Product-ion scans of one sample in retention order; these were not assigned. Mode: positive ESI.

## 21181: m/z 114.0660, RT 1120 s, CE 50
44.0494:95 64.9384:31 66.9237:28 67.0079:29 68.0494:91 76.8901:29 114.0665:100

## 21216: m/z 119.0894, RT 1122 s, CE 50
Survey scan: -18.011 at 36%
44.1222:32 44.4112:35 52.8655:32 73.0841:100 77.6710:35 83.3993:30

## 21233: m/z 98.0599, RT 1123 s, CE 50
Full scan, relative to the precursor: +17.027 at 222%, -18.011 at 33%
70.0650:100 98.0604:59

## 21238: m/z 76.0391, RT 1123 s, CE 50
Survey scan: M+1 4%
59.0676:58 76.0393:100

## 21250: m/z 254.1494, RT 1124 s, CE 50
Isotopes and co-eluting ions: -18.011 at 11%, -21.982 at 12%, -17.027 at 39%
57.9359:40 70.0649:88 110.1190:36 125.0704:59 195.1124:62 209.1278:100

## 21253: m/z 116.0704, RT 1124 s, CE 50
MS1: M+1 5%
70.0650:100 116.0704:22

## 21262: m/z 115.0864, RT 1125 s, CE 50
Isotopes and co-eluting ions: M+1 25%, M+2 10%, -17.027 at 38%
56.9268:3 70.0650:100 88.9320:4 115.0869:7

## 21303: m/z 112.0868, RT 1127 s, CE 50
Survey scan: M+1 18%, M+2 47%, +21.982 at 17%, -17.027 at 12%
56.0492:25 70.0651:29 95.0603:100 112.0870:77

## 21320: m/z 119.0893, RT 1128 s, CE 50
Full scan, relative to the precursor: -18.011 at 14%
56.0497:75 56.0572:61 73.0840:100 103.0540:72

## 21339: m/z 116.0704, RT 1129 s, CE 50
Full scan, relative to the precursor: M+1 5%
70.0650:100 116.0705:22

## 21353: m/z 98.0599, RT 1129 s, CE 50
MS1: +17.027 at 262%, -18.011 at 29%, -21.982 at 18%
70.0651:100 98.0600:56

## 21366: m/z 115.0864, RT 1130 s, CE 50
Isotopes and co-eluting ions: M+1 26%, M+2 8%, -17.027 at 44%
43.5226:3 44.2008:4 45.3437:3 47.3236:3 54.2595:4 55.7162:3 69.6146:3 70.0650:100 101.5396:3 115.0866:7

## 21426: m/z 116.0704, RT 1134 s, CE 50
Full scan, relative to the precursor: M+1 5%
70.0650:100 116.0705:22

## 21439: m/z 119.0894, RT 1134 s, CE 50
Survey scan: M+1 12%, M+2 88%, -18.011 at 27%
47.9377:39 72.0807:42 73.0839:100 74.9692:40

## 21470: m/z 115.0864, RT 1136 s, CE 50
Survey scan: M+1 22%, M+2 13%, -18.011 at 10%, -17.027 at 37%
41.0227:3 70.0650:100 84.0672:3 95.1086:3 115.0867:6

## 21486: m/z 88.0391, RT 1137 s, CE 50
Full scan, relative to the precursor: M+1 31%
42.0337:100 44.5193:16 44.6750:15 44.7669:16 88.0393:29

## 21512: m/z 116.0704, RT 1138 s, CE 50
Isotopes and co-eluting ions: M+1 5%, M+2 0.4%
70.0650:100 116.0704:22

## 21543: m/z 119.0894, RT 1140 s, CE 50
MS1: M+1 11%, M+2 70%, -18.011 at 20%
43.5636:29 48.4688:29 56.6663:27 69.1883:27 72.0807:37 72.2489:31 73.0840:100 83.8199:35

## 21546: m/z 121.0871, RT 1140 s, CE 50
56.0494:19 57.0334:15 74.0786:55 91.0541:17 93.0698:22 104.0576:44 121.0845:100

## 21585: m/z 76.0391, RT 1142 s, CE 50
59.0676:34 76.0392:100

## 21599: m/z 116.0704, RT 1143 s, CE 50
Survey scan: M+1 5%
70.0650:100 116.0705:21

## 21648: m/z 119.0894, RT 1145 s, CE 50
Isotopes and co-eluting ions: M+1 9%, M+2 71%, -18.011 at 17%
40.1161:47 64.9159:47 73.0839:100

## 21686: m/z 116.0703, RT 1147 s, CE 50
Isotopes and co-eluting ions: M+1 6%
70.0650:100 116.0704:22

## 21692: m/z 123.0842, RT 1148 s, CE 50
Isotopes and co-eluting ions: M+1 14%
57.0528:88 58.0370:55 105.0743:87 123.0844:100

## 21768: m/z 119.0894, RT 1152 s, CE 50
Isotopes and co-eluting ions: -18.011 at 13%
40.8941:38 42.1882:37 67.9737:35 73.0841:100 94.1448:38 95.5617:41 99.8166:35 109.2904:40

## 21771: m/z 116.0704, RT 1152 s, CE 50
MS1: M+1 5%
70.0650:100 116.0705:22

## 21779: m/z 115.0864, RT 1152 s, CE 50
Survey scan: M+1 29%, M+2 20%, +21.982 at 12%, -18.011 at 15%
64.0262:4 70.0650:100 99.1175:4 115.0867:5

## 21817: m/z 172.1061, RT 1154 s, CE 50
44.9624:31 69.0552:28 126.1013:100 138.4015:29 149.5054:31

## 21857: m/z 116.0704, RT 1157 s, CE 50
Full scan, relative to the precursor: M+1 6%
70.0650:100 116.0705:21

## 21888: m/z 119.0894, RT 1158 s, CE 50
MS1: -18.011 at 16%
55.0849:46 61.0053:50 61.4486:47 73.0838:100 94.8484:44

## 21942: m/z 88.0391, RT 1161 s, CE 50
42.0338:100 43.0540:26 46.0651:45 70.0288:36 70.0652:32 88.0393:60

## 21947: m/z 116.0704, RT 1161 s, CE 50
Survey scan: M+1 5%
70.0650:100 116.0705:21

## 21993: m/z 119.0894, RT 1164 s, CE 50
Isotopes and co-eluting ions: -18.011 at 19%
41.8756:42 73.0840:100 78.7807:38

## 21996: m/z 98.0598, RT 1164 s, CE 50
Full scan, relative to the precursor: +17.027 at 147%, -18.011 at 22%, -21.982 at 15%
70.0651:100 98.0601:61

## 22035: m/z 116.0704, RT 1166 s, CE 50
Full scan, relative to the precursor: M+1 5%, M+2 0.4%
70.0650:100 116.0705:22

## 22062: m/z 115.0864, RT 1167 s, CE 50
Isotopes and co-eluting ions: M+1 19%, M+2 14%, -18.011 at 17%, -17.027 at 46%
40.6542:4 66.9900:4 70.0650:100 115.0868:10

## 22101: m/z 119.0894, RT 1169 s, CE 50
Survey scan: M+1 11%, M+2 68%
42.8787:48 46.2053:42 73.0841:100 75.5379:52 116.1227:46

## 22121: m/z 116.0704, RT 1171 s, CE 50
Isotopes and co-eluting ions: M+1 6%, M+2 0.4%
70.0650:100 116.0705:22

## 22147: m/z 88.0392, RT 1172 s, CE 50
42.0338:97 46.0650:42 54.9270:29 70.0653:42 88.0395:100

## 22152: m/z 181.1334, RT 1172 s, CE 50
70.0652:100 153.1392:32 160.9179:26

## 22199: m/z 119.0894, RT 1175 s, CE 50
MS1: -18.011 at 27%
51.9639:81 55.9617:75 72.0807:99 73.0841:100

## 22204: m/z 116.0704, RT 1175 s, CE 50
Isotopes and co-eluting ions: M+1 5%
70.0650:100 116.0704:21

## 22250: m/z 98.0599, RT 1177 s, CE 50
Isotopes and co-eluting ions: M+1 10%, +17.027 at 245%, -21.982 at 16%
70.0650:100 98.0605:56

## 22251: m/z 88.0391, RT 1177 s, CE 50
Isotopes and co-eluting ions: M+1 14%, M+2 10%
42.0337:100 46.0651:37 70.0651:27 86.0061:21 88.0390:28

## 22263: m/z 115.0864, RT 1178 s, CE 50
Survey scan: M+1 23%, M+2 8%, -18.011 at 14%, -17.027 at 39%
70.0650:100 81.0108:3 97.0760:5 115.0867:8

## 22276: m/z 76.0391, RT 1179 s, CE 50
76.0393:100 76.0938:67

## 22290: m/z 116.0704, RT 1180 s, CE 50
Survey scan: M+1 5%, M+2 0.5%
70.0650:100 116.0705:22

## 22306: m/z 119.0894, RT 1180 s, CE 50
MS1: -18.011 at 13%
51.5421:28 56.0498:31 56.0574:35 61.0988:31 73.0840:100

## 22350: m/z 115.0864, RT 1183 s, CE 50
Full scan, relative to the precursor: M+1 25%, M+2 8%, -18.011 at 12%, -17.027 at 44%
48.4614:4 70.0650:100 76.0974:3 78.5071:3 87.3111:3 115.0871:7

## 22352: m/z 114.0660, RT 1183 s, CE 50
44.0495:100 68.0494:68 114.0662:88

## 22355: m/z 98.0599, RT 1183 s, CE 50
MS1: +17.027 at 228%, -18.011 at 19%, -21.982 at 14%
70.0649:100 98.0598:69

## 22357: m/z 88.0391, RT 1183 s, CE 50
42.0337:100 46.0652:76 49.0374:27 88.0390:57

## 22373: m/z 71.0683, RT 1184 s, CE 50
71.0684:100

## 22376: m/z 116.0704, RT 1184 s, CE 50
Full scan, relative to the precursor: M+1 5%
70.0650:100 116.0705:22

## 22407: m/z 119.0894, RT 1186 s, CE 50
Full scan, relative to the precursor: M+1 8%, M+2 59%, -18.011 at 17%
42.5419:59 53.2072:61 73.0842:100 88.3932:57 108.9603:58

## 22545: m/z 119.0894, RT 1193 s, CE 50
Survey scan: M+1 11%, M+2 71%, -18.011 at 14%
42.2231:36 52.8668:36 73.0842:100

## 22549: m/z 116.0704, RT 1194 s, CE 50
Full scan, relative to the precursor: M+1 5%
70.0650:100 116.0705:23

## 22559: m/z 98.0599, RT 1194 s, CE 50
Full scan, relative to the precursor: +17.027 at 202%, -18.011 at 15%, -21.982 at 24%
70.0650:100 98.0604:38

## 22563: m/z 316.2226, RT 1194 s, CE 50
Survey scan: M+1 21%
63.0227:87 72.9217:90 84.8761:85 173.0784:95 203.1739:100

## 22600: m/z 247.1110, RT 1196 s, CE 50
70.0650:100 82.7396:34 87.1007:31 228.4089:46

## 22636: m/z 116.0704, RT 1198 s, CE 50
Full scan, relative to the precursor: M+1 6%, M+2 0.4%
70.0650:100 116.0705:20

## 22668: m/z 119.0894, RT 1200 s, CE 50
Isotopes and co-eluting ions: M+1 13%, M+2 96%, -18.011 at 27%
54.6389:39 58.1238:36 71.5817:38 72.0811:44 73.0840:100 85.8380:40 87.9344:41 90.6367:35 100.5531:35

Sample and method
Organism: Escherichia coli
Acquired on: Thermo Orbitrap Exploris 240
This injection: strain: clinical isolate; material: culture supernatant; dose: 4x MIC; time: 0 h
Study: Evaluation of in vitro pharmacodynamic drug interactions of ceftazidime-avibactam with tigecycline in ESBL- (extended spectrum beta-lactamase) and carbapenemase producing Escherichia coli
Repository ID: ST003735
